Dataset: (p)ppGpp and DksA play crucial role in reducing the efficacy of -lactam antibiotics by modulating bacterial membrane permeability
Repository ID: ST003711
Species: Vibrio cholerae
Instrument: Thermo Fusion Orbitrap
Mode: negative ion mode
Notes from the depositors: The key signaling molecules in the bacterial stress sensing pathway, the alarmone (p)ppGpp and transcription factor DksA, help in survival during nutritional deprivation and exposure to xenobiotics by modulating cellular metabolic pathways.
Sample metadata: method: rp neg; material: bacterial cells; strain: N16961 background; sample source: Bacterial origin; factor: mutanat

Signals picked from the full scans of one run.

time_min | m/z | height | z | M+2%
9.74 | 567.0269 | 1.9e4 | - | -
9.74 | 631.0024 | 1.7e4 | - | -
9.74 | 539.0325 | 1.7e4 | - | -
9.74 | 653.0050 | 1.7e4 | - | -
9.74 | 612.9930 | 1.7e4 | - | -
9.74 | 577.0475 | 1.7e4 | - | -
9.74 | 746.4530 | 1.6e4 | - | -
9.74 | 474.9823 | 1.6e4 | - | -
9.74 | 580.9866 | 1.5e4 | - | -
9.74 | 483.0248 | 1.5e4 | - | -
9.74 | 623.0328 | 1.4e4 | - | -
9.74 | 402.9809 | 1.4e4 | - | -
9.74 | 727.0388 | 1.3e4 | - | -
9.74 | 299.9193 | 1.3e4 | - | -
9.74 | 526.9769 | 1.2e4 | - | -
9.77 | 475.0003 | 3.3e4 | - | -
9.77 | 511.0007 | 3.1e4 | - | -
9.77 | 434.9873 | 2.9e4 | - | -
9.77 | 531.0082 | 2.8e4 | - | -
9.77 | 595.0022 | 2.6e4 | - | -
9.77 | 603.0082 | 2.5e4 | - | -
9.77 | 585.0176 | 2.4e4 | - | -
9.77 | 825.4706 | 2.3e4 | - | -
9.77 | 595.0385 | 2.3e4 | - | -
9.77 | 643.0202 | 2.2e4 | - | -
9.77 | 501.0162 | 2.2e4 | - | -
9.77 | 733.0295 | 2.2e4 | - | -
9.77 | 571.0017 | 2.1e4 | - | -
9.77 | 713.0233 | 2.0e4 | - | -
9.77 | 398.9869 | 2.0e4 | - | -
9.77 | 575.0146 | 2.0e4 | - | -
9.77 | 635.0147 | 2.0e4 | - | -
9.77 | 530.9892 | 1.9e4 | - | -
9.77 | 406.9762 | 1.9e4 | - | -
9.77 | 588.9921 | 1.7e4 | - | -
9.77 | 675.0262 | 1.6e4 | - | -
9.77 | 675.0457 | 1.5e4 | - | -
9.77 | 644.9989 | 1.5e4 | - | -
9.80 | 615.0084 | 3.4e4 | - | -
9.80 | 687.0075 | 3.1e4 | - | -
9.80 | 579.0077 | 3.1e4 | - | -
9.80 | 564.9920 | 3.0e4 | - | -
9.80 | 543.0073 | 3.0e4 | - | -
9.80 | 613.0292 | 2.9e4 | - | -
9.80 | 466.9937 | 2.9e4 | - | -
9.80 | 410.9879 | 2.8e4 | - | -
9.80 | 663.0263 | 2.8e4 | - | -
9.80 | 533.0221 | 2.8e4 | - | -
9.80 | 545.0047 | 2.8e4 | - | -
9.80 | 520.9857 | 2.7e4 | - | -
9.80 | 577.0113 | 2.7e4 | - | -
9.80 | 611.0138 | 2.6e4 | - | -
9.80 | 715.0387 | 2.6e4 | - | -
9.80 | 695.0326 | 2.5e4 | - | -
9.80 | 495.0076 | 2.4e4 | - | -
9.80 | 627.0082 | 2.3e4 | - | -
9.80 | 499.0024 | 2.3e4 | - | -
9.80 | 681.0169 | 2.3e4 | - | -
9.80 | 528.9916 | 2.2e4 | - | -
9.80 | 697.0115 | 2.2e4 | - | -
9.80 | 532.9859 | 2.2e4 | - | -
9.80 | 607.0203 | 2.1e4 | - | -
9.80 | 422.9875 | 2.1e4 | - | -
9.80 | 494.9886 | 2.0e4 | - | -
9.80 | 599.0334 | 2.0e4 | - | -
9.80 | 641.0238 | 2.0e4 | - | -
9.80 | 521.0227 | 1.8e4 | - | -
9.80 | 553.0284 | 1.8e4 | - | -
9.80 | 729.0177 | 1.8e4 | - | -
9.80 | 704.9982 | 1.7e4 | - | -
9.80 | 657.0357 | 1.7e4 | - | -
9.80 | 892.4550 | 1.7e4 | - | -
9.80 | 542.9889 | 1.7e4 | - | -
9.80 | 659.0147 | 1.7e4 | - | -
9.80 | 570.9831 | 1.6e4 | - | -
9.80 | 650.9903 | 1.6e4 | - | -
9.80 | 623.0140 | 1.5e4 | - | -
9.80 | 641.0043 | 1.4e4 | - | -
9.80 | 605.0237 | 1.3e4 | - | -
9.80 | 765.0356 | 1.2e4 | - | -
9.83 | 487.0002 | 3.2e4 | - | -
9.83 | 596.9981 | 2.8e4 | - | -
9.83 | 526.9952 | 2.7e4 | - | -
9.83 | 513.0176 | 2.5e4 | - | -
9.83 | 541.0107 | 2.1e4 | - | -
9.83 | 625.0111 | 1.8e4 | - | -
9.83 | 677.0052 | 1.5e4 | - | -
9.83 | 527.0312 | 1.4e4 | - | -
9.83 | 536.9806 | 1.3e4 | - | -
9.86 | 249.1531 | 3.2e4 | - | -
9.86 | 507.0068 | 2.9e4 | - | -
9.86 | 719.0137 | 2.3e4 | - | -
9.86 | 512.9983 | 2.3e4 | - | -
9.86 | 563.0146 | 2.2e4 | - | -
9.86 | 593.0049 | 2.0e4 | - | -
9.86 | 661.0107 | 1.9e4 | - | -
9.86 | 459.3271 | 1.7e4 | - | -
9.86 | 672.9923 | 1.6e4 | - | -
9.86 | 649.0302 | 1.6e4 | - | -
9.86 | 571.0388 | 1.5e4 | - | -
9.86 | 496.9851 | 1.4e4 | - | -
9.86 | 709.0482 | 1.2e4 | - | -
9.89 | 551.0131 | 2.9e4 | - | -
9.89 | 519.0070 | 2.7e4 | - | -
9.89 | 378.9811 | 2.6e4 | - | -
9.89 | 602.9891 | 2.5e4 | - | -
9.89 | 524.9981 | 2.4e4 | - | -
9.89 | 634.9951 | 2.3e4 | - | -
9.89 | 500.9794 | 2.3e4 | - | -
9.89 | 593.0236 | 2.2e4 | - | -
9.89 | 565.0283 | 2.2e4 | - | -
9.89 | 571.0189 | 2.2e4 | - | -
9.89 | 629.0045 | 2.2e4 | - | -
9.89 | 677.0421 | 2.2e4 | - | -
9.89 | 583.0187 | 2.1e4 | - | -
9.89 | 544.9859 | 2.1e4 | - | -
9.89 | 667.0016 | 2.1e4 | - | -
9.89 | 591.0083 | 2.0e4 | - | -
9.89 | 639.0264 | 2.0e4 | - | -
9.89 | 609.0174 | 1.9e4 | - | -
9.89 | 556.9861 | 1.9e4 | - | -
9.89 | 488.9794 | 1.9e4 | - | -
9.89 | 516.9930 | 1.9e4 | - | -
9.89 | 358.9749 | 1.9e4 | - | -
9.89 | 621.0161 | 1.9e4 | - | -
9.89 | 625.0292 | 1.8e4 | - | -
9.89 | 576.9923 | 1.8e4 | - | -
9.89 | 613.0120 | 1.8e4 | - | -
9.89 | 751.4883 | 1.7e4 | - | -
9.89 | 573.0174 | 1.6e4 | - | -
9.89 | 667.0207 | 1.6e4 | - | -
9.89 | 607.0382 | 1.5e4 | - | -
9.89 | 640.9863 | 1.5e4 | - | -
9.89 | 691.0578 | 1.4e4 | - | -
9.89 | 737.0039 | 1.4e4 | - | -
9.89 | 615.0263 | 1.3e4 | - | -
9.89 | 679.0010 | 1.3e4 | - | -
9.89 | 538.9768 | 1.3e4 | - | -
9.89 | 745.0296 | 1.2e4 | - | -
9.92 | 472.9842 | 2.4e4 | - | -
9.92 | 560.9982 | 2.2e4 | - | -
9.92 | 492.9914 | 2.2e4 | - | -
9.92 | 539.0138 | 2.0e4 | - | -
9.92 | 589.0296 | 1.8e4 | - | -
9.92 | 448.9847 | 1.7e4 | - | -
9.92 | 582.9830 | 1.5e4 | - | -
9.95 | 569.0036 | 2.9e4 | - | -
9.95 | 174.0019 | 2.1e4 | - | -
9.95 | 621.0357 | 1.8e4 | - | -
9.95 | 452.9779 | 1.6e4 | - | -
9.95 | 646.9954 | 1.4e4 | - | -
9.95 | 663.0081 | 1.4e4 | - | -
9.95 | 578.9887 | 1.2e4 | - | -
9.95 | 512.9794 | 1.2e4 | - | -
9.98 | 504.9912 | 3.1e4 | - | -
9.98 | 548.9987 | 2.5e4 | - | -
9.98 | 581.0045 | 2.3e4 | - | -
9.98 | 557.0044 | 2.3e4 | - | -
9.98 | 773.4704 | 2.1e4 | - | -
9.98 | 586.9944 | 2.0e4 | - | -
9.98 | 536.9982 | 2.0e4 | - | -
9.98 | 484.9845 | 1.9e4 | - | -
9.98 | 574.9956 | 1.8e4 | - | -
9.98 | 566.9889 | 1.6e4 | - | -
9.98 | 603.0451 | 1.4e4 | - | -
9.98 | 546.9825 | 1.3e4 | - | -
9.98 | 653.0235 | 9.2e3 | - | -
10.01 | 601.0098 | 2.2e4 | - | -
10.01 | 607.0009 | 1.7e4 | - | -
10.01 | 699.0075 | 1.7e4 | - | -
10.01 | 751.0200 | 1.6e4 | - | -
10.01 | 598.9952 | 1.5e4 | - | -
10.01 | 731.0137 | 1.4e4 | - | -
10.01 | 554.9885 | 1.3e4 | - | -
10.01 | 840.4545 | 1.3e4 | - | -
10.04 | 277.1447 | 2.6e4 | - | -
10.04 | 589.0102 | 2.2e4 | - | -
10.04 | 855.4625 | 1.8e4 | - | -
10.04 | 657.0174 | 1.6e4 | - | -
10.04 | 653.0421 | 1.4e4 | - | -
10.04 | 522.9820 | 1.4e4 | - | -
10.04 | 306.9984 | 9.8e3 | - | -
10.07 | 702.5084 | 2.6e4 | 1 | -
10.07 | 918.4708 | 2.3e4 | - | -
10.07 | 693.0169 | 1.5e4 | - | -
10.07 | 769.0103 | 1.3e4 | - | -
10.10 | 450.2629 | 2.6e4 | - | -
10.10 | 619.0005 | 1.5e4 | - | -
10.10 | 639.0069 | 1.4e4 | - | -
10.10 | 603.0250 | 1.4e4 | - | -
10.10 | 651.0073 | 1.2e4 | - | -
10.10 | 783.0263 | 1.2e4 | - | -
10.10 | 440.9781 | 1.1e4 | - | -
10.13 | 881.4780 | 1.8e4 | - | -
10.13 | 232.9319 | 1.1e4 | - | -
10.13 | 624.9911 | 1.1e4 | - | -
10.13 | 841.4579 | 1.0e4 | - | -
10.13 | 284.9969 | 1.0e4 | - | -
10.16 | 799.4862 | 2.0e4 | 1 | -
10.16 | 114.9897 | 1.3e4 | - | -
